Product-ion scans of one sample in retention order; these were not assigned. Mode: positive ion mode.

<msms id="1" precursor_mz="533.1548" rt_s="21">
<mz_values>381.0650 363.1007 363.0606 362.0963 353.0905 344.0873 332.0872 321.0498 281.0691 279.0364 272.0652 263.0601 261.0331 242.0544 219.0186 200.0431 191.0383 182.0333 161.0292</mz_values>
<intensity_values>5 8 7 100 39 14 5 14 21 10 54 31 6 5 5 27 46 24 4</intensity_values>
</msms>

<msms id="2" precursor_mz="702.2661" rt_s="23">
<mz_values>365.1044 363.1014 362.0972 353.0913 343.1240 325.1128 281.0703 272.0648 163.0597 145.0495</mz_values>
<intensity_values>18 7 100 15 5 18 8 8 48 17</intensity_values>
</msms>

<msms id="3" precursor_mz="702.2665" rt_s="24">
<mz_values>365.1050 363.0981 362.0964 353.0903 343.1246 325.1132 281.0708 272.0641 163.0602 145.0488</mz_values>
<intensity_values>13 7 100 13 5 17 6 8 45 12</intensity_values>
</msms>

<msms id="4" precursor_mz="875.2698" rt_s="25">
<mz_values>533.6548 533.1533 363.1021 362.0967 353.0942</mz_values>
<intensity_values>6 11 7 100 4</intensity_values>
</msms>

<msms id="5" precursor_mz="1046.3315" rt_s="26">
<mz_values>534.1580 533.6549 533.1539 365.1053 363.1004 362.0966 325.1116 163.0599</mz_values>
<intensity_values>5 17 45 20 8 100 4 5</intensity_values>
</msms>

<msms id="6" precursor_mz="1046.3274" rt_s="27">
<mz_values>534.1614 533.6562 533.1545 365.1068 363.0983 362.0968 343.1243 325.1140</mz_values>
<intensity_values>7 17 41 18 9 100 4 7</intensity_values>
</msms>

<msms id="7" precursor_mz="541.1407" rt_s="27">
<mz_values>397.0412 379.0288 370.0746 352.0676 338.0287 337.0216 319.0099 307.0005 295.0121 288.9943 280.0548 279.0066 278.0058 277.0002 276.0009 275.0012 258.9908 234.9937 228.9788 216.9768 210.9652 205.0909 198.9681 188.9759 186.9671 174.9658 145.0504 127.0407</mz_values>
<intensity_values>71 52 11 11 11 51 20 11 39 13 13 10 30 100 14 10 11 17 8 13 12 9 9 8 10 15 27 13</intensity_values>
</msms>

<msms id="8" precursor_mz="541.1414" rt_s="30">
<mz_values>398.0464 397.0468 380.0313 379.0326 377.0341 370.0767 361.0795 352.0637 349.0232 337.0209 301.0005 295.0123 289.0034 280.0543 279.0269 277.9974 277.0024 271.0473 234.9956 204.0915 199.0265 190.0212 181.0182 180.0576 174.9640 132.9550 127.0507 97.0261</mz_values>
<intensity_values>12 41 10 49 21 18 15 8 8 18 10 28 12 9 12 11 100 13 14 9 12 19 8 8 8 9 8 18</intensity_values>
</msms>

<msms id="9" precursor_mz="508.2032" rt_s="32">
<mz_values>390.1787 381.0632 365.1020 353.0899 279.0425 273.0600 264.0677 263.0546 261.0262 258.0527 238.0673 217.0250 204.0870 200.0408 191.0356 186.0763 183.0554 174.0335 168.0637 167.0897 166.0837 150.0773 149.0608 147.0320 138.0560 121.0811 120.0820</mz_values>
<intensity_values>5 6 33 6 7 7 11 5 12 6 5 6 7 11 17 7 6 6 8 5 70 5 8 7 6 8 100</intensity_values>
</msms>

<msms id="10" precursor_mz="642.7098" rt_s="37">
<mz_values>577.0513 477.5531 422.5042 381.0800 365.1090 363.0930 362.1569 362.0968 353.0901 344.0873 281.0751 279.0414 272.0651 216.0603 200.0502 191.0319 185.0013 168.0663</mz_values>
<intensity_values>4 5 5 6 8 8 6 100 25 4 6 4 20 6 6 5 5 7</intensity_values>
</msms>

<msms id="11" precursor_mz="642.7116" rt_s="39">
<mz_values>505.0231 413.0819 388.0920 369.1097 367.0850 366.1460 365.1016 364.0946 363.0968 362.0970 354.0916 354.0204 353.0882 333.0298 332.0800 321.0568 313.0576 302.0710 281.0791 273.0611 272.0624 261.0324 251.0616 221.1195 215.0577 205.0836 182.9756 140.0975</mz_values>
<intensity_values>8 7 6 6 7 7 22 11 16 100 7 7 35 6 19 17 7 11 7 6 32 9 11 6 7 7 7 7</intensity_values>
</msms>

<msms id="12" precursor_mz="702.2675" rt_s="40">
<mz_values>365.1047 363.0995 362.0976 353.0923 325.1136 281.0693 272.0629 263.0653 163.0599 145.0491</mz_values>
<intensity_values>15 8 100 15 14 7 5 4 29 8</intensity_values>
</msms>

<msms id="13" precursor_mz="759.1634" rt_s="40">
<mz_values>646.0185 604.1602 603.3921 603.1500 513.1054 483.1001 441.1049 437.0562 435.0599 427.2011 419.0482 418.0464 417.0446 400.0368 393.0735 365.1038 344.0794 337.1001 334.0426 324.0450 322.0729 321.0492 305.0682 297.0566 295.0109 279.0369 272.0758 261.0250</mz_values>
<intensity_values>6 12 7 28 6 100 6 27 43 6 13 8 24 7 10 8 6 7 7 7 9 40 7 8 6 27 6 19</intensity_values>
</msms>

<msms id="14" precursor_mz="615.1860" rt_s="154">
<mz_values>338.1084 337.1055 302.0737 301.0692</mz_values>
<intensity_values>18 100 5 10</intensity_values>
</msms>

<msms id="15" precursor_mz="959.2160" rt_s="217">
<mz_values>858.6550 287.1795 286.1760 211.1444 183.1486</mz_values>
<intensity_values>5 19 100 26 27</intensity_values>
</msms>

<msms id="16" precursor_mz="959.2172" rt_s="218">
<mz_values>385.2469 287.1828 286.1767 211.1451 184.1493 183.1495</mz_values>
<intensity_values>5 13 100 20 5 22</intensity_values>
</msms>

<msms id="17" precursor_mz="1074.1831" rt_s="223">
<mz_values>1049.5171 1011.8164 979.1146 946.4263 940.0869 939.7771 896.0877 845.3748 803.5388 775.6839 775.0157 562.9482 533.6296 426.1855 401.2389 399.1562 366.1407 287.1761 286.1757 244.1044 211.1440 204.0837 184.1511 183.1470 179.0551 133.0617 126.0533 121.0304</mz_values>
<intensity_values>4 7 15 9 7 5 7 6 5 6 7 5 5 6 6 5 8 13 100 5 24 5 5 13 6 6 5 6</intensity_values>
</msms>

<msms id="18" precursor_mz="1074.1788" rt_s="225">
<mz_values>1072.2662 978.7919 973.7835 952.9400 937.4617 930.7549 902.7360 846.0313 845.7610 774.6589 656.9739 595.9396 395.1227 386.2489 366.1351 287.1810 286.1773 268.1648 211.1717 211.1463 205.0892 204.0853 196.1094 183.1472 168.0622 138.0823 109.0263 86.0915</mz_values>
<intensity_values>6 11 6 9 6 6 6 6 8 17 6 6 6 7 7 17 100 8 10 13 8 16 7 11 6 6 6 7</intensity_values>
</msms>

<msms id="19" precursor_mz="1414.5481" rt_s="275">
<mz_values>1414.5436 1361.7671 1361.5219 1361.2765 1308.9656 1143.6431 974.6217 894.5364 894.0244 862.4761 762.4512 666.3490 552.3148 453.2450 424.2968 423.2952 395.3029 354.1783 311.2176 310.2137 226.1199 214.1623 213.1588 212.1415 211.1453 185.1644 183.1479 115.0856</mz_values>
<intensity_values>96 18 22 22 20 29 17 15 19 31 19 16 65 44 16 78 35 43 15 100 32 19 63 15 54 20 89 20</intensity_values>
</msms>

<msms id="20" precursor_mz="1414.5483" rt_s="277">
<mz_values>1414.5574 1362.0110 1361.7474 1361.5129 1361.2683 1308.9800 893.5190 862.4732 787.9557 762.4435 663.3793 553.3167 552.3159 453.2464 436.2509 423.2941 395.3033 355.1850 354.1807 311.2143 310.2127 226.1177 213.1602 212.1470 211.1430 185.1638 184.1527 183.1479</mz_values>
<intensity_values>50 16 14 18 14 21 15 16 12 19 13 13 49 35 13 31 23 18 44 16 100 25 45 18 52 38 15 67</intensity_values>
</msms>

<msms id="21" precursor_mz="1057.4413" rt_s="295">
<mz_values>946.5334 889.5465 862.4791 697.3690 630.3318 629.3276 624.3713 598.2986 578.2997 511.2893 480.3205 470.2419 453.2423 436.2570 408.2577 367.2305 323.1736 318.1440 294.1762 282.1795 268.1666 245.1266 226.1173 211.1455 198.1238 183.1493 138.0547 136.0753</mz_values>
<intensity_values>15 12 19 15 14 16 24 22 18 17 15 15 39 23 14 13 22 17 14 14 18 22 100 43 38 43 18 33</intensity_values>
</msms>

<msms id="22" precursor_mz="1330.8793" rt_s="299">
<mz_values>1144.6520 1143.6517 776.4611 624.3686 598.3038 578.2921 566.3292 511.2899 480.3153 473.2415 470.2444 453.2408 437.2532 436.2554 410.2384 408.2656 367.2368 340.1627 324.2274 323.1699 282.1792 268.1649 261.1256 227.1201 226.1172 211.1432 183.1483 101.0716</mz_values>
<intensity_values>12 12 12 14 13 16 16 12 21 17 12 20 15 50 36 13 25 17 17 18 12 24 13 18 100 40 46 14</intensity_values>
</msms>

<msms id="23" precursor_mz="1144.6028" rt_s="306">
<mz_values>1059.5990 624.3701 578.3021 566.3237 550.3380 511.2852 473.2421 470.2378 453.2415 452.2932 437.2155 436.2635 410.2386 408.2607 354.1828 340.1574 323.1742 282.1834 268.1661 245.1285 226.1185 211.1456 198.1224 183.1483 169.0997 136.0754 115.0888 86.0972</mz_values>
<intensity_values>12 13 12 12 14 17 12 12 14 16 13 30 19 12 21 22 26 13 26 19 100 48 14 42 12 15 18 12</intensity_values>
</msms>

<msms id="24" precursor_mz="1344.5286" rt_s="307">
<mz_values>1143.6547 1059.6302 863.4819 624.3776 578.2997 572.8195 572.3244 511.2921 480.3174 478.2737 473.2416 453.2442 436.2579 410.2422 340.1662 324.2252 323.1711 318.1517 309.1577 268.1674 261.1217 245.1283 227.1220 226.1194 211.1441 198.1220 183.1479 169.0994</mz_values>
<intensity_values>29 23 20 30 30 21 30 40 31 20 29 31 34 41 21 20 43 31 24 32 26 25 29 100 65 20 52 24</intensity_values>
</msms>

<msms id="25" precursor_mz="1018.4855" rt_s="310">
<mz_values>889.5494 716.3602 600.3136 598.2993 578.2991 473.2365 453.2492 436.2515 410.2413 354.1724 339.2394 339.2000 324.2334 323.1724 309.1586 245.1329 227.1185 226.1186 217.1339 211.1431 198.1243 197.1283 183.1497 169.1306 136.0764 120.0786 115.0875 110.0676</mz_values>
<intensity_values>22 18 14 18 23 14 21 25 22 17 14 22 21 16 16 22 25 100 18 59 20 20 44 15 21 14 17 14</intensity_values>
</msms>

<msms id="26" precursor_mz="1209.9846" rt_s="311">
<mz_values>1059.6405 862.4749 697.3639 636.3124 599.2968 578.2939 572.3190 480.3119 478.2703 465.2290 453.2424 442.2438 436.2556 408.2481 340.1695 339.2322 332.1598 323.1694 282.1797 268.1617 227.1263 226.1184 217.1364 211.1436 200.1398 183.1465 169.1327 115.0864</mz_values>
<intensity_values>17 22 13 12 12 14 12 14 12 14 21 13 27 12 14 13 12 25 12 29 15 100 13 37 11 45 22 28</intensity_values>
</msms>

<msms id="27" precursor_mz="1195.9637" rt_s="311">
<mz_values>1144.6411 1143.6390 1060.6211 1059.6274 663.4249 624.3686 598.3003 511.2913 470.2524 453.2437 436.2587 410.2330 408.2574 399.2232 382.2108 381.2086 371.2270 367.2343 354.1754 327.1653 325.1852 286.1433 268.1295 227.1182 226.1179 211.1439 183.1495 110.0765</mz_values>
<intensity_values>23 22 28 26 19 27 24 24 22 25 40 21 31 20 20 37 23 33 23 19 21 38 35 18 100 54 58 19</intensity_values>
</msms>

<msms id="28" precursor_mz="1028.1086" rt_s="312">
<mz_values>624.3676 598.3038 567.3220 511.2841 481.3115 436.2504 410.2429 355.1795 354.1746 340.1611 339.2022 327.1628 323.1718 280.1662 268.1610 233.1265 227.1223 226.1181 215.1429 212.1448 211.1460 198.1242 197.1283 183.1495 169.0965 120.0797 115.0874 110.0713</mz_values>
<intensity_values>16 13 15 13 13 12 17 14 24 12 20 12 20 15 13 17 19 100 13 16 28 18 17 32 13 14 18 13</intensity_values>
</msms>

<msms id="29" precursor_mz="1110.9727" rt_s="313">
<mz_values>911.4911 624.3748 598.2983 566.3289 511.2843 480.3205 453.2440 436.2540 422.2381 410.2387 367.2353 354.1762 340.1623 323.1715 282.1823 268.1658 245.1292 227.1183 226.1516 226.1181 211.1445 207.1141 198.1249 183.1493 169.1321 169.0969 136.0766 115.0844</mz_values>
<intensity_values>13 17 17 18 15 18 24 36 12 17 22 19 15 20 12 18 13 14 12 100 41 12 16 52 22 14 15 16</intensity_values>
</msms>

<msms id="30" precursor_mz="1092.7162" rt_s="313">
<mz_values>862.4769 776.4604 624.3841 578.2910 480.3156 470.2412 460.2151 453.2383 452.2786 436.2571 410.2397 354.1759 344.1912 340.1585 327.1666 323.1745 310.2134 268.1664 261.1233 227.1166 226.1562 226.1185 211.1428 185.0912 183.1474 169.1339 169.0986 115.0849</mz_values>
<intensity_values>18 18 13 15 12 15 12 18 12 26 25 21 13 17 14 14 12 19 22 15 15 100 38 18 31 12 13 12</intensity_values>
</msms>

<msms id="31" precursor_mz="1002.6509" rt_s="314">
<mz_values>629.3244 624.3726 578.2940 566.3184 552.3113 511.2862 453.2421 436.2519 425.2574 367.2296 354.1751 340.1602 339.2371 339.2047 327.1673 323.1682 282.1835 268.1268 261.1240 245.1252 233.1262 226.1192 211.1435 198.1226 183.1468 136.0750 129.1030 86.0943</mz_values>
<intensity_values>13 15 14 14 13 21 15 26 15 20 22 21 14 17 14 18 24 13 16 14 16 100 40 45 62 21 15 13</intensity_values>
</msms>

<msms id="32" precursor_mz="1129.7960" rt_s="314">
<mz_values>1059.6265 1031.5385 911.4918 889.5414 624.3735 598.3022 480.3135 465.2161 453.2439 437.2540 436.2654 410.2385 368.2375 354.1795 340.1743 339.2005 324.2277 323.1677 268.1651 261.1212 226.1170 211.1434 207.1129 198.1236 197.1272 183.1481 169.1331 115.0875</mz_values>
<intensity_values>15 17 16 15 19 15 16 17 24 15 18 20 14 20 18 16 15 20 20 16 100 47 15 19 18 49 23 17</intensity_values>
</msms>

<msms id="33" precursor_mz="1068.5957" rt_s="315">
<mz_values>624.3702 598.3016 578.3013 566.3250 533.3061 453.2492 440.2478 437.2626 436.2549 410.2368 354.1763 327.1737 325.1893 323.1716 309.1567 305.1708 282.1811 280.1640 268.1638 245.1272 233.1234 226.1187 212.1461 211.1453 198.1207 183.1506 136.0742 101.0713</mz_values>
<intensity_values>20 13 14 15 11 22 11 12 22 22 13 11 12 17 11 13 15 11 19 19 11 100 12 44 17 52 12 11</intensity_values>
</msms>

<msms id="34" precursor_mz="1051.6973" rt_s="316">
<mz_values>911.4948 889.5502 776.4602 624.3710 598.3022 578.2997 566.3284 511.2903 453.2473 436.2520 410.2381 367.2328 354.1790 340.1598 327.1660 323.1738 309.1579 268.1664 227.1174 226.1186 212.1460 211.1441 198.1245 197.1288 183.1491 169.1344 169.0973 136.0754</mz_values>
<intensity_values>10 11 11 17 12 13 11 11 14 27 12 16 17 12 13 24 15 21 13 100 11 41 22 14 34 16 13 13</intensity_values>
</msms>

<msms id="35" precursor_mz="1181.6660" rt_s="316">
<mz_values>1144.6414 1143.6389 1074.5508 911.4984 862.4791 624.3727 578.3007 566.3245 453.2455 436.2543 410.2396 367.2352 363.1675 354.1750 340.1641 339.2007 327.1700 323.1723 268.1656 227.1194 226.1530 226.1194 211.1443 207.1107 198.1226 183.1483 169.0947 101.0717</mz_values>
<intensity_values>13 22 14 18 13 21 15 16 26 34 21 17 16 16 20 13 18 19 18 14 14 100 39 13 29 35 15 19</intensity_values>
</msms>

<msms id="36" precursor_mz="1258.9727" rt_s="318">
<mz_values>1144.6287 1143.6288 912.5039 911.4943 776.4539 712.4061 677.4063 624.3633 598.2963 578.2940 566.3280 480.3203 453.2522 436.2542 410.2391 408.2625 367.2325 340.1627 327.1692 323.1717 268.1648 227.1193 226.1517 226.1170 211.1440 198.1233 183.1502 169.0964</mz_values>
<intensity_values>17 22 17 25 16 16 19 28 22 27 24 17 19 58 30 19 37 19 26 27 37 23 24 100 58 22 72 22</intensity_values>
</msms>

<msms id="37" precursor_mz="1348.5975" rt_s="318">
<mz_values>1143.6412 1059.6401 912.4960 911.4893 624.3676 578.2936 566.3365 549.3499 511.2912 480.3133 453.2452 440.2552 436.2566 410.2344 367.2331 340.1618 339.2002 327.1631 323.1721 310.2110 270.1812 268.1682 227.1234 226.1527 226.1158 211.1432 198.1214 183.1491</mz_values>
<intensity_values>17 13 21 23 18 13 13 12 21 19 15 15 55 21 22 20 16 13 15 20 15 23 12 16 100 50 17 31</intensity_values>
</msms>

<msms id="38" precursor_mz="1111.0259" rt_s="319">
<mz_values>911.4998 624.3748 578.2948 550.3414 511.2856 453.2446 436.2536 426.2318 410.2377 367.2338 363.1689 354.1766 340.1629 339.2009 327.1676 324.2291 323.1698 318.1441 227.1219 226.1534 226.1182 212.1441 211.1444 197.1271 183.1476 169.1354 169.0964 110.0709</mz_values>
<intensity_values>16 13 14 14 30 17 36 14 25 25 15 31 15 21 14 18 22 14 15 20 100 16 48 14 42 15 18 15</intensity_values>
</msms>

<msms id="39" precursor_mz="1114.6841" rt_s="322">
<mz_values>578.2999 549.3322 511.2826 473.2412 470.2443 453.2425 436.2541 410.2350 368.2346 363.1672 356.1924 354.1736 344.1991 340.1668 323.1753 282.1830 268.1676 261.1245 252.1135 233.1276 227.1219 226.1188 217.1333 211.1436 198.1261 183.1482 157.0623 136.0755</mz_values>
<intensity_values>18 15 13 14 15 15 36 24 12 16 14 21 14 18 22 17 17 12 12 15 23 100 14 58 15 53 13 13</intensity_values>
</msms>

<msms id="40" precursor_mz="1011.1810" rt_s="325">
<mz_values>889.5630 812.4313 776.4660 713.3980 697.3698 625.3773 578.2941 566.3182 555.3152 511.2867 480.3083 473.2409 453.2458 436.2551 410.2357 340.1835 325.1807 323.1718 295.1363 282.1803 233.1265 226.1168 217.1288 211.1437 198.1248 183.1475 169.1320 115.0845</mz_values>
<intensity_values>14 14 13 13 26 14 18 14 13 16 16 15 27 19 16 13 15 18 16 19 25 100 21 39 24 38 18 24</intensity_values>
</msms>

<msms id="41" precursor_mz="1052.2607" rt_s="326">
<mz_values>777.4786 776.4752 624.3754 600.2943 598.2955 549.3690 533.3167 480.3120 473.2342 453.2484 440.2542 437.2539 436.2532 410.2357 354.1711 327.1692 325.1872 323.1722 318.1469 233.1281 227.1190 226.1184 217.1335 211.1445 183.1489 169.0938 120.0792 101.0732</mz_values>
<intensity_values>19 19 18 20 28 17 15 23 22 19 17 21 25 31 17 16 29 39 21 18 31 100 42 40 68 16 23 15</intensity_values>
</msms>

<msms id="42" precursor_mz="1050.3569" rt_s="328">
<mz_values>806.4165 663.3850 624.3713 519.2819 511.2932 465.2150 453.2490 448.2262 436.2549 410.2407 367.2319 363.1612 340.1613 339.1982 325.2353 323.1734 318.1572 282.1804 268.1703 245.1262 226.1539 226.1181 211.1456 200.1368 198.1258 183.1477 169.1296 129.0995</mz_values>
<intensity_values>14 14 22 15 16 19 20 14 23 23 24 14 31 14 14 25 17 17 17 14 17 100 39 20 23 67 18 15</intensity_values>
</msms>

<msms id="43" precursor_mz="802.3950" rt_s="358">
<mz_values>784.4256 705.3654 675.7274 625.0038 605.3201 604.3199 587.3184 586.3075 557.3171 556.3050 539.2922 538.2847 534.8532 496.0536 478.2904 467.0388 338.2746 337.2718 319.2505 250.0464 226.1211 188.0897 170.0864 153.0753 152.0669 127.0463 119.0819 109.0979</mz_values>
<intensity_values>6 6 5 5 5 9 6 8 7 57 7 8 5 5 9 7 27 100 5 13 5 7 5 7 10 5 5 6</intensity_values>
</msms>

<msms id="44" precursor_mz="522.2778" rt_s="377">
<mz_values>520.3510 503.1882 481.2233 473.1942 462.2057 461.2021 428.1883 385.2725 367.1967 351.2745 350.2645 338.2765 337.2750 289.9841 263.2307 234.9969 216.9839 196.9760 185.0760 184.0739 173.0185 167.9805 164.9861 142.9588 120.9669 119.0856 117.0681 95.0821</mz_values>
<intensity_values>10 12 12 15 5 50 7 10 5 7 9 14 36 6 6 8 8 5 6 100 12 12 5 5 5 7 5 5</intensity_values>
</msms>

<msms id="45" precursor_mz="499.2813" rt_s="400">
<mz_values>477.2267 475.2093 459.2465 458.1873 457.1993 441.2372 419.1802 399.0829 364.9677 351.2544 340.3078 339.2880 339.2147 308.9442 240.0380 228.9789 220.9127 205.9883 197.9807 195.0268 195.0044 192.9248 190.9646 184.0737 165.0110 152.8898 130.9991 104.1066</mz_values>
<intensity_values>8 26 100 4 9 21 4 6 5 7 4 45 5 7 6 9 5 5 5 5 13 5 11 31 5 4 4 6</intensity_values>
</msms>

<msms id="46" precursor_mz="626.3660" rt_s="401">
<mz_values>624.0356 623.0303 622.0321 572.3359 555.3386 554.3275 541.0037 500.5305 477.9894 477.0360 475.2021 420.1389 409.4012 392.3563 390.8718 358.9763 348.1129 340.2934 339.2880 273.8412 246.1987 234.0500 172.0957 154.0855 154.0601 136.0753 108.0873 94.0679</mz_values>
<intensity_values>32 100 6 22 5 13 12 9 6 5 6 5 5 4 5 5 6 10 62 4 5 15 10 16 5 10 4 6</intensity_values>
</msms>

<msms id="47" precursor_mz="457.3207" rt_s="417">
<mz_values>311.1740 293.1638 276.1539 275.1527 258.1476 257.1405 239.1296 168.9460</mz_values>
<intensity_values>5 44 12 100 4 27 32 4</intensity_values>
</msms>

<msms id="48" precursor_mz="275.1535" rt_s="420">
<mz_values>275.1526 258.1459 257.1407 239.1285 230.9353 216.9245 175.0859 161.0072 146.9922 146.9049 129.0226 128.0463 72.9600</mz_values>
<intensity_values>100 6 20 15 6 6 7 7 6 7 5 7 7</intensity_values>
</msms>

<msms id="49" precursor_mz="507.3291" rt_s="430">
<mz_values>507.3278 492.0398 488.8187 462.2728 461.2659 409.0674 407.2433 399.0442 397.0798 396.1615 382.1971 381.1997 380.1970 375.3767 365.2010 341.3191 325.1057 317.1822 276.8582 253.1520 242.9446 208.9699 188.0672 187.0318 185.0779 171.9446 105.0684 105.0320</mz_values>
<intensity_values>100 6 5 11 28 8 8 5 5 6 6 8 6 5 6 5 7 5 6 6 6 6 6 5 6 5 7 8</intensity_values>
</msms>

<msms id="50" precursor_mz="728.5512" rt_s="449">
<mz_values>465.3203 460.1782 437.8729 413.8318 391.8839 365.0346 364.9552 363.2846 350.8627 348.8687 338.2778 337.2713 304.1310 196.9112 185.0725 184.0731 177.1636 177.0136 167.1444 121.1029 109.1000 96.0839</mz_values>
<intensity_values>5 5 6 5 7 8 7 9 5 5 11 18 5 6 5 100 6 5 5 6 5 7</intensity_values>
</msms>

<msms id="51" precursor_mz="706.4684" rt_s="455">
<mz_values>706.4680 703.3448 610.2346 573.0180 551.1721 514.0402 498.2425 466.7362 465.3090 461.0472 432.0238 431.9663 339.2895 338.2379 337.2781 337.1848 320.0053 318.2562 297.8225 274.0658 259.1767 255.1065 247.2021 233.0803 201.0124 185.0733 184.0736 147.0850</mz_values>
<intensity_values>7 9 5 6 7 8 5 6 5 5 5 5 6 5 5 5 5 6 8 5 6 6 13 5 5 10 100 5</intensity_values>
</msms>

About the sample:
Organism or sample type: Homo sapiens
Mass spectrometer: maXis
Clinical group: healthy
Material: breast milk
Extract: methanol-water (4:1)
Method: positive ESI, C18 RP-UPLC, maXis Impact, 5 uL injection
